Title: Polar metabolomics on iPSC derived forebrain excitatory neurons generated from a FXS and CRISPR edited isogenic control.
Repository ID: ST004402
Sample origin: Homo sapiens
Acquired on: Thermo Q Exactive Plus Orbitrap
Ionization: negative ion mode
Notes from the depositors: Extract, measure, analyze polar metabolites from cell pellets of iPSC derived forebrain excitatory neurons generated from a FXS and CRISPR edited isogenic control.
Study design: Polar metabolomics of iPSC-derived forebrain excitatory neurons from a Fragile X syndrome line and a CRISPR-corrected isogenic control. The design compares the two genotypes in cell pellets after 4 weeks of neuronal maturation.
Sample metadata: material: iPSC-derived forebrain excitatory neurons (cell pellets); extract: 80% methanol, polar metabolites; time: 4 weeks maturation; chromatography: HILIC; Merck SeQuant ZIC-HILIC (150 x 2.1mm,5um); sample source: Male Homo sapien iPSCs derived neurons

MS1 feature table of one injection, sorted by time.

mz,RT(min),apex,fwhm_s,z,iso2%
147.075,2.67,7.0e4,7,-,-
164.057,2.67,6.8e4,10,-,-
258.100,2.67,6.2e4,12,-,-
192.088,2.67,6.2e4,42,-,-
96.044,2.67,5.7e4,10,-,-
214.092,2.67,5.6e4,12,-,-
263.105,2.67,5.6e4,40,-,-
310.143,2.67,5.5e4,4,-,-
245.103,2.67,5.3e4,29,-,-
215.105,2.67,5.1e4,6,-,-
174.049,2.67,4.9e4,7,-,-
279.100,2.67,4.9e4,6,-,-
256.095,2.67,4.2e4,13,-,-
252.089,2.67,3.9e4,12,-,-
279.112,2.67,3.8e4,4,-,-
299.126,2.67,3.4e4,4,-,-
251.069,2.67,3.3e4,4,-,-
297.110,2.67,3.3e4,4,-,-
420.069,2.67,1.1e5,49,-,-
107.036,2.69,1.9e5,7,-,-
154.061,2.69,9.7e4,58,-,-
178.073,2.69,7.3e4,16,-,-
84.019,2.69,6.2e4,16,-,-
148.070,2.69,5.8e4,33,-,-
78.918,2.69,5.2e4,10,-,-
178.081,2.69,4.2e4,6,-,-
194.056,2.69,3.6e4,6,-,-
207.088,2.71,7.9e4,55,-,-
120.032,2.71,5.9e4,9,-,-
149.071,2.71,5.8e4,16,-,-
141.091,2.71,3.9e4,10,-,-
106.043,2.74,7.0e4,13,-,-
141.020,2.74,6.1e4,13,-,-
199.081,2.74,5.7e4,30,-,-
123.038,2.74,4.4e4,7,-,-
285.111,2.74,4.4e4,7,-,-
127.014,2.74,4.3e4,6,-,-
112.003,2.74,4.1e4,6,-,-
113.023,2.74,3.8e4,6,-,-
131.070,2.76,6.4e4,20,-,-
174.030,2.76,4.7e4,17,-,-
371.060,2.76,3.1e4,14,-,-
104.974,2.79,1.2e5,17,-,-
95.060,2.79,8.9e4,213,-,-
182.963,2.79,7.9e4,75,-,-
205.092,2.79,7.8e4,32,-,-
176.065,2.79,6.9e4,22,-,-
163.070,2.79,4.8e4,17,-,-
99.055,2.79,4.6e4,6,-,-
224.057,2.79,4.0e4,14,-,-
95.979,2.79,3.9e4,10,-,-
241.072,2.79,3.5e4,39,-,-
220.101,2.79,3.1e4,9,-,-
163.112,2.81,6.4e4,33,-,-
168.049,2.81,6.2e4,43,-,-
181.991,2.81,4.7e4,7,-,-
155.107,2.81,4.2e4,13,-,-
139.061,2.81,4.2e4,12,-,-
336.132,2.81,3.6e4,23,-,-
106.980,2.84,1.7e5,142,-,-
155.045,2.84,5.9e4,6,-,-
126.055,2.84,5.3e4,9,-,-
216.052,2.84,5.3e4,25,-,-
215.105,2.84,5.2e4,7,-,-
139.006,2.84,5.0e4,6,-,-
232.120,2.84,3.3e4,4,-,-
192.066,2.86,6.4e4,29,-,-
146.965,2.86,4.9e4,6,-,-
372.108,2.86,3.6e4,17,-,-
136.990,2.86,3.4e4,6,-,-
399.127,2.86,9.3e4,21,1,-
165.018,2.88,5.7e4,29,-,-
182.056,2.88,4.1e4,9,-,-
233.940,2.91,5.6e4,13,-,-
119.043,2.93,1.0e5,56,-,-
100.998,2.93,8.3e4,32,-,-
215.057,2.93,8.0e4,36,-,-
246.100,2.93,7.1e4,15,-,-
217.084,2.93,6.5e4,35,-,-
206.068,2.93,6.3e4,19,-,-
121.003,2.93,6.2e4,12,-,-
145.059,2.93,6.0e4,23,-,-
192.077,2.93,5.9e4,22,-,-
120.032,2.93,5.5e4,10,-,-
173.065,2.93,5.4e4,9,-,-
126.055,2.93,5.3e4,16,-,-
211.097,2.93,5.1e4,33,-,-
201.041,2.93,5.1e4,16,-,-
103.029,2.93,4.8e4,12,-,-
172.957,2.93,4.5e4,13,-,-
194.056,2.93,4.2e4,6,-,-
283.131,2.93,3.6e4,13,-,-
240.108,2.93,3.4e4,4,-,-
305.127,2.93,3.3e4,46,-,-
79.029,2.96,1.1e5,33,-,-
115.014,2.96,9.2e4,20,-,-
97.003,2.96,9.1e4,35,-,-
123.066,2.96,8.7e4,23,-,-
84.027,2.96,8.7e4,42,-,-
197.057,2.96,7.5e4,38,-,-
176.093,2.96,7.1e4,49,-,-
137.071,2.96,7.0e4,32,-,-
174.086,2.96,6.3e4,13,-,-
123.038,2.96,6.0e4,6,-,-
124.059,2.96,5.2e4,19,-,-
107.031,2.96,4.9e4,19,-,-
180.041,2.96,4.7e4,15,-,-
72.008,2.96,4.6e4,6,-,-
76.987,2.96,4.5e4,10,-,-
84.044,2.96,4.5e4,19,-,-
175.025,2.96,4.1e4,16,-,-
140.071,2.96,3.9e4,7,-,-
185.154,2.98,4.6e4,7,-,-
139.006,2.98,4.5e4,13,-,-
103.998,2.98,4.2e4,9,-,-
212.057,3.03,9.8e4,62,-,-
141.020,3.03,5.4e4,13,-,-
120.995,3.05,1.8e5,106,-,-
194.104,3.05,1.6e5,19,-,-
187.081,3.05,8.3e4,35,-,-
71.012,3.05,5.9e4,20,-,-
120.032,3.05,5.6e4,19,-,-
99.055,3.05,5.0e4,9,-,-
766.542,3.05,4.3e4,6,-,-
167.107,3.05,3.9e4,16,-,-
222.099,3.08,2.3e5,19,-,-
90.970,3.08,5.2e4,43,-,-
209.045,3.08,4.1e4,17,-,-
460.062,3.08,3.9e4,48,-,-
163.039,3.08,3.6e4,7,-,-
257.104,3.08,3.6e4,4,-,-
97.065,3.10,1.3e5,26,-,-
127.050,3.10,1.3e5,112,-,-
190.054,3.10,1.2e5,32,-,-
106.037,3.10,1.0e5,13,-,-
149.082,3.10,9.2e4,55,-,-
106.044,3.10,8.4e4,16,-,-
93.044,3.10,7.1e4,43,-,-
151.070,3.10,6.6e4,17,-,-
186.041,3.10,6.5e4,30,-,-
256.084,3.10,5.8e4,11,-,-
124.014,3.10,5.7e4,6,-,-
280.096,3.10,5.5e4,20,-,-
153.066,3.10,5.4e4,9,-,-
133.991,3.10,5.2e4,13,-,-
188.046,3.10,5.2e4,19,-,-
208.062,3.10,4.8e4,13,-,-
174.030,3.10,4.7e4,12,-,-
175.025,3.10,4.7e4,7,-,-
216.052,3.10,4.7e4,6,-,-
164.057,3.10,4.6e4,19,-,-
121.003,3.10,4.4e4,10,-,-
124.059,3.10,4.2e4,7,-,-
140.071,3.10,4.2e4,7,-,-
83.032,3.10,4.1e4,6,-,-
171.030,3.10,4.1e4,9,-,-
197.046,3.10,3.8e4,6,-,-
95.979,3.10,3.7e4,9,-,-
182.056,3.10,3.5e4,6,-,-
164.065,3.13,7.7e4,35,-,-
131.060,3.13,7.1e4,33,-,-
96.044,3.13,6.1e4,22,-,-
92.013,3.13,6.0e4,25,-,-
192.077,3.13,5.2e4,12,-,-
194.056,3.13,5.0e4,9,-,-
211.062,3.13,4.9e4,13,-,-
131.090,3.13,4.8e4,9,-,-
155.045,3.13,4.7e4,7,-,-
113.023,3.13,4.5e4,13,-,-
280.132,3.13,4.4e4,19,-,-
112.003,3.13,4.1e4,6,-,-
204.052,3.13,3.7e4,6,-,-
144.044,3.13,3.2e4,6,-,-
254.080,3.13,3.1e4,4,-,-
143.070,3.15,9.9e4,87,-,-
79.956,3.15,9.2e4,23,-,-
129.018,3.15,9.1e4,33,-,-
115.003,3.15,8.3e4,33,-,-
124.039,3.15,5.1e4,13,-,-
134.894,3.15,4.5e4,6,-,-
166.017,3.17,6.3e4,9,-,-
126.929,3.17,6.1e4,6,-,-
137.940,3.17,5.9e4,38,-,-
167.107,3.17,4.2e4,6,-,-
269.104,3.20,4.0e4,7,-,-
220.101,3.20,3.3e4,4,-,-
79.956,3.22,1.3e5,12,-,-
136.014,3.22,1.1e5,165,-,-
194.905,3.22,5.8e4,9,-,-
71.012,3.22,5.0e4,7,-,-
176.020,3.22,4.8e4,9,-,-
126.929,3.25,2.2e5,12,-,-
115.014,3.25,9.5e4,20,-,-
106.043,3.25,7.7e4,6,-,-
139.014,3.25,6.0e4,36,-,-
352.041,3.25,6.0e4,15,-,-
292.132,3.25,5.8e4,4,-,-
178.073,3.25,5.3e4,10,-,-
180.077,3.27,1.1e5,43,-,-
187.081,3.27,1.1e5,7,-,-
